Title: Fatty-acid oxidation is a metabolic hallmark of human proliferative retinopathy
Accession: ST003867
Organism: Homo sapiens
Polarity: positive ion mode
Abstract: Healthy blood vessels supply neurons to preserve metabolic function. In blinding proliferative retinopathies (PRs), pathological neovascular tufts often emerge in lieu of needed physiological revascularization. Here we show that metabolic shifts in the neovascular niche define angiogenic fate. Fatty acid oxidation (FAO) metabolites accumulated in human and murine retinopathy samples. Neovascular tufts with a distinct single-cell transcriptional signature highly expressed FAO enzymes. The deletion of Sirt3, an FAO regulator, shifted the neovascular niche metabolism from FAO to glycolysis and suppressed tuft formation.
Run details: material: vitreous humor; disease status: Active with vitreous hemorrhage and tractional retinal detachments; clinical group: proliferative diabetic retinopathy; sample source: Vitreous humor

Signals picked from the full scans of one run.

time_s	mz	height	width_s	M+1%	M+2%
387	114.091	7.9e5	10	-	-
387	217.107	6.4e5	3	-	-
387	194.117	1.7e5	5	-	-
387	645.465	1.3e5	8	76	-
388	101.071	1.5e6	2	-	-
388	184.144	1.3e5	10	-	-
389	135.003	4.7e5	12	-	-
389	250.178	4.0e5	14	15	-
389	285.290	1.8e5	5	20	-
389	245.063	1.3e5	5	-	-
389	214.084	1.1e5	10	-	-
389	523.855	1.1e5	5	39	-
389	150.091	1.3e5	4	-	-
390	114.066	1.1e6	2	-	-
390	213.178	1.3e5	4	24	-
390	475.325	1.5e6	5	23	-
390	146.980	1.3e6	4	-	-
390	113.964	1.0e6	3	-	-
390	110.020	1.0e6	3	-	-
390	136.048	9.9e5	2	-	-
390	159.969	8.6e5	3	-	-
390	139.988	6.8e5	3	-	-
390	172.956	6.6e5	3	-	-
390	180.990	6.6e5	3	-	-
390	385.379	6.2e5	4	24	-
390	154.990	5.6e5	3	-	-
390	186.981	5.1e5	3	-	-
390	181.988	4.8e5	3	-	-
390	97.969	4.2e5	3	-	-
390	498.401	3.7e5	4	26	-
390	140.996	3.6e5	3	-	-
390	140.962	3.4e5	3	-	-
390	328.915	2.8e5	3	-	-
390	224.011	2.6e5	3	-	-
390	174.953	2.2e5	3	-	-
390	183.985	2.1e5	3	-	-
390	111.020	1.5e5	3	-	-
390	681.494	1.2e5	4	68	-
390	213.983	1.1e5	2	-	-
390	226.012	1.0e5	3	-	-
390	246.108	1.0e5	4	-	-
391	98.512	7.5e5	3	-	-
391	139.963	4.5e5	3	-	-
391	287.889	3.7e5	3	-	-
391	131.930	2.0e5	3	-	-
391	158.961	1.8e5	4	-	-
391	114.128	1.6e5	3	-	-
391	130.966	1.6e5	2	-	-
391	303.884	1.6e5	3	-	-
391	200.972	1.5e5	3	-	-
391	145.954	1.4e5	4	-	-
391	142.959	1.3e5	3	-	-
391	171.993	1.3e5	3	-	-
391	89.507	1.2e5	4	-	-
391	142.991	1.1e5	3	-	-
391	299.889	1.1e5	3	-	-
391	128.951	1.0e5	4	-	-
391	141.000	7.6e5	38	-	-
391	217.107	5.4e5	5	-	-
391	138.091	3.0e5	6	-	-
392	160.133	4.4e5	4	-	-
392	217.014	2.5e5	3	-	-
392	114.032	2.1e5	4	-	-
392	219.013	1.2e5	2	-	-
392	100.112	5.3e5	15	7	-
392	257.176	1.0e5	16	-	-
393	291.045	9.9e5	6	-	-
393	156.138	2.0e5	4	-	-
393	111.092	1.2e5	14	-	-
393	137.045	6.9e5	5	-	-
393	158.117	2.4e5	5	-	-
394	228.122	5.5e5	4	-	-
394	152.022	5.2e5	5	-	-
394	113.476	3.7e5	3	-	-
394	114.660	2.5e5	4	-	-
394	667.478	1.9e5	4	81	-
394	177.075	3.8e5	5	-	-
394	250.104	3.3e5	3	-	-
394	290.050	2.3e5	6	-	-
395	217.107	5.1e5	4	-	-
395	430.080	3.0e5	2	-	-
395	146.154	2.5e5	3	-	-
396	125.090	1.7e5	26	-	-
396	72.044	1.4e5	4	-	-
396	327.050	1.3e5	5	-	-
397	249.061	9.3e5	5	-	-
397	146.060	3.0e5	3	-	-
397	357.347	1.6e5	3	-	-
397	136.112	1.8e5	4	-	-
398	184.985	7.9e5	3	-	-
398	180.990	6.0e5	2	-	-
398	172.956	5.9e5	3	-	-
398	139.988	4.8e5	2	-	-
398	183.988	4.2e5	4	-	-
398	186.981	3.3e5	4	-	-
398	140.996	2.6e5	3	-	-
398	139.963	2.2e5	6	-	-
398	224.012	2.0e5	5	-	-
398	328.915	1.5e5	4	-	-
398	794.605	1.3e5	3	-	-
398	142.962	1.3e5	3	-	-
398	142.960	1.0e5	3	-	-
398	782.569	1.3e6	4	47	-
398	205.086	1.0e5	42	-	-
399	227.079	1.5e5	4	-	-
399	175.054	1.4e5	3	-	-
399	768.590	1.3e5	4	40	-
399	163.133	4.1e5	35	-	-
399	267.112	2.6e5	5	12	-
399	265.089	1.1e5	5	-	-
400	102.091	1.2e5	43	-	-
400	786.601	1.1e6	4	51	26
400	784.585	6.7e5	4	49	-
400	228.196	2.4e5	41	-	-
400	276.101	2.0e5	4	13	-
401	155.154	3.8e5	4	9	-
401	104.070	1.5e5	4	-	-
401	184.144	1.2e5	13	-	-
401	399.358	1.1e5	5	22	-
401	120.065	2.4e5	13	-	-
401	406.132	1.0e5	5	-	-
402	114.091	7.9e5	26	-	-
402	149.023	6.5e5	35	8	-
402	217.107	6.1e5	5	-	-
402	421.340	2.1e5	5	23	-
402	209.092	1.8e5	5	-	-
402	303.883	1.4e5	3	-	-
403	780.551	1.9e5	4	49	-
403	143.959	2.1e5	3	-	-
403	97.969	2.1e5	3	-	-
403	140.996	1.7e5	3	-	-
403	140.962	1.5e5	3	-	-
403	287.889	1.4e5	3	-	-
403	183.986	1.2e5	3	-	-
403	142.962	1.1e5	3	-	-
404	117.066	1.5e6	4	4	-
404	329.316	2.8e5	4	16	-
404	130.050	2.8e5	9	-	-
405	174.014	7.2e5	7	4	-
405	217.107	5.3e5	3	-	-
405	144.138	3.2e5	4	11	-
405	325.038	9.9e4	6	-	-
405	146.117	1.2e5	5	-	-
405	319.166	1.2e5	5	19	-
406	166.086	1.4e6	2	-	-
406	120.081	8.9e5	2	-	-
406	138.995	7.3e5	2	-	-
406	113.964	4.1e5	3	-	-
406	159.969	3.8e5	3	-	-
406	139.988	3.7e5	2	-	-
406	180.990	2.8e5	3	-	-
406	154.990	2.0e5	2	-	-
406	186.981	1.9e5	3	-	-
406	139.963	1.7e5	3	-	-
406	181.988	1.6e5	3	-	-
406	172.956	1.6e5	3	-	-
406	110.020	1.2e5	3	-	-
406	103.956	1.2e5	13	-	-
406	287.889	1.1e5	2	-	-
407	734.569	2.4e5	5	49	-
407	128.131	6.0e5	2	-	-
408	118.065	6.0e5	4	-	-
408	217.107	5.3e5	4	-	-
408	756.551	1.2e5	3	41	-
408	84.044	1.1e5	28	-	-
409	393.309	4.8e5	5	26	-
409	371.327	3.3e5	4	18	-
409	287.993	2.1e5	5	-	-
409	365.105	2.1e5	5	-	-
409	266.011	1.6e5	3	-	-
409	346.025	1.5e5	6	-	-
409	361.074	1.3e5	4	-	-
409	274.086	1.0e5	5	-	-
409	149.060	8.6e5	3	7	-
409	131.049	6.3e5	4	9	-
409	407.066	1.4e5	4	-	-
409	584.172	1.4e5	3	31	-
410	397.111	4.2e5	4	21	-
410	405.161	3.5e5	3	26	-
410	103.054	2.3e5	4	13	-
410	188.068	2.2e5	4	-	-
410	190.086	2.1e5	4	-	-
410	592.222	1.8e5	3	-	-
410	196.118	1.5e5	4	-	-
410	473.148	1.4e5	4	-	-
410	465.099	1.4e5	4	20	-
410	415.116	1.1e5	4	-	-
410	600.272	1.0e5	3	-	-
410	107.049	1.0e5	4	-	-
410	88.076	6.2e5	5	5	-
410	157.110	2.5e5	4	-	-
410	217.094	1.8e5	4	-	-
410	109.092	1.8e5	3	-	-
410	126.118	1.7e5	4	-	-
410	137.087	1.3e5	4	-	-
410	172.124	9.9e4	4	-	-
411	364.121	7.4e5	2	-	-
411	203.052	1.5e5	2	-	-
412	260.106	4.0e5	4	12	-
412	136.076	1.6e6	2	-	-
412	413.106	1.4e5	4	-	-
413	217.107	5.5e5	7	12	-
413	406.132	5.1e5	5	14	-
413	421.156	9.9e4	4	-	-
413	147.044	3.2e5	4	9	-
413	303.988	1.3e5	4	-	-
414	301.285	8.7e5	4	18	-
414	123.044	5.3e5	4	7	-
414	429.101	3.9e5	4	19	-
414	119.049	2.6e5	4	-	-
414	204.063	2.1e5	4	13	-
414	137.079	2.1e5	4	-	-
414	122.096	3.2e5	5	10	-
414	423.147	2.0e5	3	12	-
414	132.077	1.9e5	4	-	-
414	74.071	1.8e5	4	-	-
414	497.088	1.3e5	4	22	-
414	632.156	1.2e5	3	-	-
415	114.066	1.6e6	14	-	-
415	362.020	2.4e5	5	15	-
415	118.086	1.2e5	7	-	-
415	154.059	1.1e5	3	-	-
415	536.165	1.0e5	42	-	-
415	116.107	1.2e5	44	-	-
416	83.060	6.4e5	17	-	-
416	162.112	1.2e5	5	-	-
417	80.948	1.2e5	7	-	-
417	130.097	1.1e5	7	-	-
417	174.149	7.9e5	5	8	-
417	216.922	1.5e5	7	-	-
417	203.052	1.5e5	3	-	-
419	135.003	7.5e5	9	4	-
419	217.107	5.4e5	16	-	-
419	250.178	3.5e5	14	13	-
419	124.112	1.2e5	43	-	-
419	88.112	1.1e5	26	-	-
419	365.277	8.4e5	8	18	-
419	343.295	3.7e5	5	23	-
419	90.977	3.7e5	9	-	-
419	270.978	2.9e5	7	7	-
420	226.951	1.0e6	6	3	-
420	147.993	1.4e5	5	-	-
420	130.086	1.2e5	6	-	-
420	157.083	1.1e5	10	-	-
421	158.154	8.2e5	4	9	-
421	158.964	3.9e5	7	-	-
421	132.102	1.5e6	2	-	-
421	102.128	7.7e5	26	-	-
421	188.164	9.9e4	4	-	-
422	86.096	1.4e6	2	-	-
422	87.055	5.3e5	29	-	-
422	292.132	1.2e5	4	-	-
422	111.055	1.3e5	10	-	-
423	90.091	8.0e5	4	4	-
423	356.067	1.2e5	6	-	-
424	312.040	6.6e5	6	-	-
424	73.065	1.6e5	12	-	-
424	116.082	1.7e5	7	-	-
424	244.053	1.5e5	6	-	-
425	87.100	1.1e6	4	2	-
425	329.142	1.1e6	4	12	-
425	101.071	1.1e6	4	-	-
425	397.130	6.9e5	4	17	-
425	482.219	2.6e5	4	21	-
425	254.008	2.2e5	4	-	-
425	339.098	1.6e5	4	-	-
425	492.174	1.6e5	4	-	-
425	133.099	1.5e5	4	-	-
425	550.206	1.5e5	3	23	-
425	192.040	1.7e5	5	-	-
425	302.012	1.0e5	5	-	-
427	194.022	1.6e6	2	-	-
427	133.032	1.5e6	2	-	-
427	150.128	1.1e6	2	-	-
427	104.053	8.5e5	2	-	-
427	128.143	2.4e5	5	-	-
427	273.254	1.4e5	4	-	-
428	151.131	1.3e5	4	-	-
428	102.055	1.2e5	5	-	-
429	104.053	1.3e6	4	4	4
429	152.054	3.8e5	4	7	-
429	365.055	1.7e5	4	-	-
429	433.042	1.1e5	4	-	-
430	141.000	5.8e5	6	-	-
430	329.997	3.2e5	5	7	-
430	114.091	7.4e5	15	-	-
430	167.093	2.5e5	4	-	-
431	415.086	2.0e5	7	-	-
431	347.099	2.2e5	7	12	-
432	128.082	1.9e5	4	-	-
432	192.040	1.2e5	4	-	-
433	329.142	5.2e5	4	15	-
433	397.130	4.1e5	4	16	-
433	244.053	1.4e5	5	-	-
433	482.219	1.0e5	4	-	-
433	492.174	1.0e5	3	-	-
433	217.107	4.7e5	3	-	-
433	152.070	1.2e5	5	-	-
434	75.100	7.9e5	12	-	-
434	316.248	2.5e5	4	19	-
434	130.109	1.3e5	38	-	-
435	144.982	1.3e6	9	4	-
435	184.985	6.0e5	2	-	-
435	158.961	4.6e5	2	-	-
435	303.884	3.7e5	2	-	-
435	139.988	3.0e5	3	-	-
435	186.981	2.3e5	3	-	-
435	199.988	2.2e5	2	-	-
435	171.993	2.2e5	2	-	-
435	143.959	1.8e5	2	-	-
435	128.951	1.6e5	2	-	-
435	140.996	1.6e5	2	-	-
435	130.966	1.5e5	2	-	-
435	175.071	1.4e5	3	-	-
435	169.977	1.4e5	2	-	-
435	731.606	1.2e5	5	48	-
435	186.956	1.1e5	2	-	-
436	102.128	7.9e5	10	-	-
436	90.977	6.9e5	3	-	-
436	134.117	2.3e5	4	-	-
436	165.113	1.6e6	5	7	-
436	312.040	8.7e5	8	9	-
436	217.107	5.7e5	4	-	-
436	100.076	4.0e5	6	-	-
436	250.178	3.4e5	6	13	-
436	216.923	2.1e5	3	-	-
436	753.588	1.4e5	6	42	-
436	751.572	1.1e5	5	45	-
437	141.000	5.6e5	6	-	-
437	270.978	4.2e5	3	5	-
437	104.107	2.8e5	4	-	-
437	183.074	1.9e5	3	-	-
437	314.232	1.9e5	3	19	-
437	226.068	1.2e5	2	-	-
437	203.052	1.0e5	3	-	-
437	202.068	1.0e5	2	-	-
437	126.066	1.4e5	3	-	-
437	258.108	9.9e4	3	-	-
438	294.939	6.5e5	2	-	-
438	703.574	2.1e5	3	47	-
438	173.078	1.5e5	4	-	-
438	725.556	5.1e5	3	48	-
438	793.544	3.2e5	4	54	-
439	132.003	6.1e5	2	-	-
439	226.940	3.6e5	2	-	-
439	362.912	2.8e5	4	-	-
439	214.141	1.8e5	3	-	-
439	158.957	1.5e5	6	-	-
439	158.959	1.5e5	6	-	-
440	226.956	9.3e5	3	-	-
440	703.365	1.5e5	5	-	-
440	225.300	1.0e5	6	-	-
441	771.352	4.2e5	5	-	-
441	78.094	3.0e5	3	-	-
441	129.052	2.4e5	12	-	-
441	199.990	3.8e5	6	-	-
441	226.565	3.8e5	5	-	-
441	226.561	1.8e5	5	-	-
441	158.737	1.6e5	5	-	-
442	236.071	1.1e6	6	10	-
442	736.856	9.6e5	5	-	-
442	70.540	4.7e5	5	-	-
442	668.869	2.9e5	4	-	-
442	159.192	2.8e5	5	-	-
442	737.358	2.8e5	5	-	-
442	305.157	2.3e5	6	-	-
442	107.727	1.7e5	5	-	-
442	90.730	1.6e5	5	-	-
442	70.540	1.3e5	4	-	-
442	413.266	1.2e5	3	-	-
442	132.003	1.1e6	5	-	-
442	157.084	7.1e5	7	-	-
442	185.115	6.5e5	8	10	-
442	227.340	5.9e5	6	-	-
442	295.942	5.5e5	5	-	-
442	239.089	2.8e5	9	-	-
442	85.648	2.5e5	5	-	-
442	93.203	2.1e5	5	-	-
442	100.757	1.5e5	3	-	-
442	250.051	1.3e5	3	-	-
443	193.131	1.5e5	7	-	-
443	301.141	1.5e5	3	-	-
443	296.943	2.1e5	6	-	-
443	180.006	1.3e5	4	-	-
444	226.959	8.5e5	6	-	-
444	245.222	1.4e5	3	-	-
444	261.131	1.6e5	6	-	-
444	217.104	1.6e5	3	-	-
445	165.113	1.3e6	3	-	-
445	310.201	8.2e5	4	18	-
445	332.183	2.3e5	3	20	-
445	173.078	1.8e5	7	-	-
445	114.091	6.3e5	4	-	-
445	337.113	4.7e5	4	18	-
445	188.070	4.6e5	4	13	-
445	210.052	1.8e5	2	-	-
445	235.180	1.1e5	5	-	-
446	288.217	2.3e5	3	-	-
446	172.094	1.3e5	4	-	-
446	285.100	1.2e5	4	-	-
